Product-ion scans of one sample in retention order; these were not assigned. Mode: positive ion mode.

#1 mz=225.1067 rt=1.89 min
m/z | RA
225.1083 | 100
151.1107 | 13
149.0611 | 13
186.9785 | 10
153.0874 | 10
207.1011 | 10
209.1542 | 9
141.9575 | 9
207.0553 | 9
111.0390 | 7

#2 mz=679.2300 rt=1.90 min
m/z | RA
365.1345 | 100
337.1037 | 95
366.1406 | 24
338.1065 | 14
367.1367 | 9
283.0133 | 7
339.1122 | 7
133.0482 | 6
201.0828 | 6
592.1966 | 6

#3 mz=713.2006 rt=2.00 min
m/z | RA
291.0858 | 100
139.0384 | 45
207.0651 | 19
292.0896 | 13
423.1261 | 13
123.0449 | 12
579.1469 | 11
161.0576 | 8
147.0428 | 8
179.0689 | 7

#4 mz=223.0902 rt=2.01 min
m/z | RA
223.0937 | 100
218.0662 | 11
207.0979 | 10
131.0492 | 9
192.0297 | 9
184.1019 | 8
214.0422 | 8
115.0594 | 8
207.0496 | 8
149.0943 | 6

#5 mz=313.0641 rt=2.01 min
m/z | RA
149.0585 | 100
150.0621 | 21
105.0311 | 19
311.1449 | 13
207.0639 | 9
261.1087 | 9
283.0233 | 9
127.0438 | 8
155.1013 | 8
163.0685 | 8

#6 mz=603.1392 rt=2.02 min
m/z | RA
313.0654 | 100
291.0858 | 56
139.0380 | 42
365.1360 | 29
147.0404 | 15
311.0505 | 15
366.1385 | 14
314.0700 | 13
331.0815 | 9
152.0070 | 9

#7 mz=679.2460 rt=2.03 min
m/z | RA
365.1348 | 100
337.1021 | 65
366.1383 | 22
338.1039 | 12
394.0084 | 5
297.0329 | 5
301.1210 | 5
371.1031 | 5
125.0518 | 5
213.0515 | 5

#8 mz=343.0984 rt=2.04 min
m/z | RA
163.0739 | 100
105.0326 | 79
181.0477 | 54
164.0779 | 17
140.0465 | 15
325.0912 | 12
182.0523 | 10
199.0616 | 9
97.0265 | 9
106.0351 | 7

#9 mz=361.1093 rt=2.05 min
m/z | RA
181.0487 | 100
163.0739 | 82
105.0324 | 25
325.0885 | 21
164.0772 | 17
199.0577 | 16
106.0344 | 13
182.0530 | 12
137.0208 | 10
343.1035 | 8

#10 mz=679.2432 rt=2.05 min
m/z | RA
365.1341 | 100
337.1004 | 56
366.1382 | 27
338.1062 | 15
532.6346 | 6
339.1129 | 5
507.0927 | 5
121.0972 | 5
338.1515 | 5
372.0841 | 5

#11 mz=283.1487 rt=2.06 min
m/z | RA
283.1498 | 100
265.1399 | 18
281.1429 | 11
171.0988 | 9
153.0948 | 6
147.0862 | 5
263.0882 | 5
243.0776 | 5
105.0710 | 5
113.0254 | 5

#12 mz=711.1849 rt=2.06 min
m/z | RA
579.1472 | 100
291.0843 | 67
289.0672 | 56
711.1888 | 53
427.1028 | 51
365.1360 | 44
127.0380 | 43
421.1091 | 39
247.0600 | 30
271.0599 | 28

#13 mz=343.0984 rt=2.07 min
m/z | RA
163.0745 | 100
105.0327 | 58
181.0475 | 22
193.0486 | 22
106.0369 | 15
172.0637 | 11
183.0648 | 11
164.0785 | 11
145.0654 | 11
123.0442 | 9

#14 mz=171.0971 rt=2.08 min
m/z | RA
171.0988 | 100
169.0480 | 20
141.0519 | 20
111.0063 | 6
109.0627 | 5
126.0303 | 4
111.0445 | 4
110.0377 | 4
151.0364 | 3
109.0285 | 3

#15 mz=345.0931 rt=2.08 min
m/z | RA
163.0747 | 100
193.0474 | 62
105.0328 | 46
317.0992 | 25
164.0762 | 25
165.0515 | 24
327.0875 | 20
123.0429 | 20
328.0879 | 13
135.0415 | 10

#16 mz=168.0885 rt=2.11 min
m/z | RA
149.1160 | 100
168.0895 | 30
150.1177 | 15
117.0883 | 13
131.1065 | 12
123.0421 | 9
151.1148 | 6
118.0954 | 6
147.0332 | 5
141.0668 | 5

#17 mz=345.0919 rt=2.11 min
m/z | RA
163.0736 | 100
105.0322 | 50
193.0495 | 29
123.0451 | 22
183.0615 | 16
164.0779 | 16
194.0511 | 15
317.1018 | 14
165.0541 | 12
165.0776 | 11

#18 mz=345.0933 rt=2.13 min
m/z | RA
163.0754 | 100
105.0326 | 79
193.0449 | 36
165.0540 | 29
327.0845 | 17
123.0423 | 12
106.0406 | 10
163.0368 | 9
309.0627 | 8
343.1207 | 7

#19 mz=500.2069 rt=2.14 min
m/z | RA
137.0578 | 100
303.1223 | 20
122.0346 | 19
285.1114 | 15
138.0598 | 14
303.1771 | 7
153.0713 | 7
261.1086 | 7
265.1334 | 6
335.0677 | 6

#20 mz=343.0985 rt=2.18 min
m/z | RA
163.0743 | 100
105.0327 | 54
185.0784 | 13
164.0797 | 12
181.0484 | 11
106.0331 | 10
139.0367 | 9
171.0984 | 9
341.1564 | 9
153.0555 | 9

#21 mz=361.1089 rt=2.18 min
m/z | RA
163.0753 | 100
181.0492 | 41
105.0328 | 30
185.0792 | 15
325.0917 | 12
208.0935 | 9
139.0365 | 9
164.0781 | 8
182.0546 | 8
138.0291 | 7

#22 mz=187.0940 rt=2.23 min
m/z | RA
123.0796 | 100
185.0798 | 73
151.0743 | 64
153.0530 | 53
169.0856 | 39
125.0580 | 20
154.0602 | 19
124.0805 | 18
141.0917 | 17
187.0956 | 14

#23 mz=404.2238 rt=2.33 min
m/z | RA
207.1351 | 100
225.1470 | 40
123.1151 | 34
189.1241 | 21
208.1408 | 16
325.1444 | 11
105.0668 | 11
226.1530 | 10
145.1002 | 10
163.0730 | 9

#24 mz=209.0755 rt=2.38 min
m/z | RA
209.0768 | 100
149.0563 | 11
167.1070 | 11
175.1103 | 10
105.0350 | 10
109.0634 | 9
169.1244 | 9
207.1000 | 9
153.0878 | 8
164.1228 | 8

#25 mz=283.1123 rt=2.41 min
m/z | RA
283.1134 | 100
281.1345 | 28
265.1396 | 14
209.0845 | 6
149.0588 | 5
167.1034 | 5
268.0747 | 5
125.0985 | 5
205.0833 | 5
211.0925 | 5

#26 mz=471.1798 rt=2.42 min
m/z | RA
471.1817 | 100
209.0804 | 21
181.0576 | 19
373.1359 | 13
243.0887 | 12
363.1380 | 11
207.0697 | 10
226.1008 | 10
263.0497 | 10
347.0888 | 10

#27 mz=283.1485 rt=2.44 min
m/z | RA
283.1511 | 100
265.1409 | 46
281.1328 | 35
195.0337 | 13
213.1269 | 11
266.1385 | 11
151.0370 | 9
207.1012 | 7
109.0618 | 7
153.0800 | 7

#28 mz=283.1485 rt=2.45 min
m/z | RA
283.1508 | 100
265.1401 | 25
281.1331 | 16
247.1284 | 9
193.0866 | 7
247.0988 | 6
249.1407 | 6
266.1476 | 6
161.0577 | 5
185.0824 | 5

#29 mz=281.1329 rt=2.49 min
m/z | RA
281.1335 | 100
265.1416 | 30
251.1246 | 20
149.0235 | 19
279.1209 | 15
177.1336 | 13
99.0421 | 12
111.1164 | 12
214.9416 | 10
189.0917 | 10

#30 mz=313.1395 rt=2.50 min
m/z | RA
149.0586 | 100
105.0321 | 41
277.1156 | 20
150.0601 | 18
260.1134 | 12
105.0704 | 11
311.1466 | 11
251.1016 | 10
239.1001 | 9
241.0914 | 9

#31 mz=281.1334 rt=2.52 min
m/z | RA
281.1352 | 100
265.1400 | 46
279.1211 | 37
149.0232 | 24
247.1296 | 22
177.1232 | 21
223.1303 | 19
165.0878 | 18
122.0442 | 14
119.0168 | 14

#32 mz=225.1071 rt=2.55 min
m/z | RA
225.1088 | 100
107.0819 | 13
105.0309 | 11
149.0969 | 11
223.1312 | 9
123.0762 | 9
153.0939 | 9
135.0796 | 8
125.0978 | 8
141.9574 | 7

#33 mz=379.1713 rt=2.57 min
m/z | RA
379.1747 | 100
335.1079 | 9
347.1584 | 9
155.1434 | 9
233.1142 | 9
267.0665 | 9
332.0552 | 8
337.1893 | 8
241.0548 | 8
248.1408 | 8

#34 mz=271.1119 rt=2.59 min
m/z | RA
271.1151 | 100
195.1031 | 11
213.1110 | 10
209.1605 | 9
255.1245 | 9
115.0551 | 8
269.1694 | 8
205.0377 | 8
123.0778 | 7
157.0635 | 7

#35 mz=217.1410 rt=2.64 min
m/z | RA
217.1431 | 100
125.0943 | 27
113.0965 | 24
185.1181 | 18
131.1060 | 16
163.0388 | 14
95.0858 | 14
135.0454 | 12
115.0500 | 10
97.1008 | 10

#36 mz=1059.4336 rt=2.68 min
m/z | RA
249.1107 | 100
267.1215 | 50
250.1137 | 17
268.1244 | 14
219.0996 | 7
251.1230 | 7
237.1123 | 5
315.1578 | 5
220.1047 | 4
252.1333 | 3

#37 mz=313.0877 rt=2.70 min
m/z | RA
149.0583 | 100
151.0370 | 91
105.0330 | 27
311.1469 | 23
295.0800 | 18
295.1354 | 15
181.0449 | 13
150.0589 | 13
209.1176 | 13
211.0714 | 12

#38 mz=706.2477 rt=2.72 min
m/z | RA
365.1348 | 100
181.0479 | 50
343.1009 | 25
185.0810 | 21
153.0530 | 19
219.1011 | 19
366.1369 | 19
182.0539 | 13
527.1690 | 12
199.0518 | 11

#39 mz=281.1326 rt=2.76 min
m/z | RA
281.1345 | 100
237.0936 | 26
279.1308 | 17
121.0282 | 17
247.1292 | 12
207.0651 | 11
265.0656 | 11
139.0377 | 11
265.1420 | 11
205.1176 | 10

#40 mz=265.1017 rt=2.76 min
m/z | RA
265.1048 | 100
207.0632 | 51
249.1114 | 24
225.0751 | 23
121.0287 | 20
105.0691 | 13
189.0909 | 12
210.1475 | 12
147.0430 | 9
263.1197 | 9

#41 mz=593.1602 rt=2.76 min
m/z | RA
303.0849 | 100
291.0865 | 77
151.0387 | 53
139.0394 | 45
441.1151 | 39
289.0682 | 29
291.1175 | 28
304.0892 | 27
123.0424 | 26
593.1667 | 21

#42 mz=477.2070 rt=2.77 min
m/z | RA
297.1465 | 100
279.1372 | 62
237.0896 | 44
298.1502 | 23
219.0790 | 21
211.0749 | 20
265.1028 | 19
233.0947 | 19
123.0769 | 17
261.1326 | 16

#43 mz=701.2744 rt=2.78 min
m/z | RA
297.1484 | 100
211.0736 | 35
105.0320 | 29
279.1349 | 26
237.0905 | 25
343.1579 | 21
261.1262 | 21
298.1560 | 20
225.0753 | 19
315.1607 | 17

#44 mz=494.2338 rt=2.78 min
m/z | RA
297.1479 | 100
237.0904 | 45
298.1514 | 42
279.1314 | 30
315.1547 | 28
223.0788 | 23
251.1221 | 19
211.0762 | 15
265.1025 | 12
280.1424 | 12

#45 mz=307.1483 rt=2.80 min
m/z | RA
307.1505 | 100
181.0493 | 38
161.0906 | 15
289.1356 | 14
255.0595 | 9
120.0733 | 9
205.1199 | 9
153.0948 | 8
157.1233 | 8
197.0435 | 8

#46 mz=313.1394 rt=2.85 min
m/z | RA
149.0587 | 100
105.0329 | 23
209.1172 | 14
211.0761 | 10
152.0388 | 10
279.1224 | 9
277.1157 | 9
311.1420 | 9
278.1223 | 8
251.1071 | 7

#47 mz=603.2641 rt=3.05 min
m/z | RA
415.1625 | 100
245.0683 | 40
227.0573 | 36
263.0800 | 28
416.1655 | 21
209.0467 | 19
246.0717 | 6
433.1759 | 5
417.1688 | 5
228.0616 | 5

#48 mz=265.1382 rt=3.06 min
m/z | RA
265.1394 | 100
209.1139 | 43
249.1467 | 18
205.0841 | 6
263.1563 | 6
105.0709 | 5
197.1141 | 5
109.0637 | 5
123.0784 | 5
191.1022 | 5

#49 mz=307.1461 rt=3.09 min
m/z | RA
307.1505 | 100
305.1334 | 11
95.0839 | 8
290.1405 | 5
186.0927 | 5
215.0760 | 5
205.1174 | 4
165.0932 | 4
251.1596 | 4
305.1866 | 4

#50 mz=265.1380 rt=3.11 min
m/z | RA
265.1406 | 100
209.1167 | 18
249.1470 | 7
229.1414 | 6
155.1036 | 6
205.0876 | 6
173.1223 | 5
263.1216 | 4
189.1313 | 4
231.1363 | 4

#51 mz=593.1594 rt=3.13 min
m/z | RA
441.1181 | 100
303.0852 | 91
307.1502 | 55
593.1606 | 49
139.0376 | 41
151.0378 | 39
442.1238 | 35
289.0692 | 29
123.0439 | 29
291.0851 | 23

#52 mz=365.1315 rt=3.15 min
m/z | RA
365.1342 | 100
248.1385 | 24
167.0639 | 7
347.0995 | 6
309.1338 | 5
309.1989 | 5
363.1743 | 5
178.0584 | 5
178.0770 | 5
363.2150 | 5

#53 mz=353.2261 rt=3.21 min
m/z | RA
353.2291 | 100
351.1758 | 35
351.2034 | 18
179.0680 | 6
205.1201 | 6
153.0013 | 6
155.1062 | 6
303.1459 | 6
101.8497 | 5
209.1518 | 5

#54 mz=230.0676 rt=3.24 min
m/z | RA
149.0592 | 100
211.0959 | 46
105.0330 | 29
230.0690 | 21
150.0612 | 17
212.0986 | 7
106.0360 | 5
209.0625 | 4
151.0616 | 3
166.0690 | 2

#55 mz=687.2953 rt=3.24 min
m/z | RA
297.1466 | 100
211.0949 | 67
279.1365 | 63
149.0582 | 47
315.1589 | 37
298.1518 | 32
105.0329 | 22
223.0733 | 22
237.0916 | 16
238.0929 | 14

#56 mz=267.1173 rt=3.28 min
m/z | RA
267.1200 | 100
265.1414 | 17
207.1410 | 7
173.0961 | 7
191.1043 | 7
125.0561 | 6
263.0545 | 5
179.0120 | 5
208.2125 | 5
259.1269 | 5

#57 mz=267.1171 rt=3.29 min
m/z | RA
267.1195 | 100
265.1414 | 15
145.1012 | 13
117.0705 | 12
191.1044 | 11
249.1443 | 10
159.1331 | 9
135.1153 | 8
181.0847 | 8
137.0961 | 8

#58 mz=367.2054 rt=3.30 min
m/z | RA
365.1344 | 100
367.2078 | 97
251.1250 | 35
309.1676 | 32
365.1878 | 16
195.1007 | 13
349.1991 | 13
265.1370 | 8
216.1062 | 7
365.2239 | 7

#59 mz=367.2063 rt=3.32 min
m/z | RA
365.1343 | 100
367.2061 | 83
251.1225 | 36
309.1640 | 25
349.2010 | 12
365.1937 | 11
223.0914 | 11
183.1023 | 8
291.1530 | 8
196.1037 | 8

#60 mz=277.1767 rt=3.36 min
m/z | RA
225.0898 | 100
232.1670 | 56
211.0737 | 55
237.0895 | 42
131.0481 | 34
155.1020 | 30
223.1703 | 26
149.0277 | 25
212.0761 | 23
257.1882 | 22

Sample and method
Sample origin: Homo sapiens
Mass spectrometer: maXis
Material: skin swab
Project: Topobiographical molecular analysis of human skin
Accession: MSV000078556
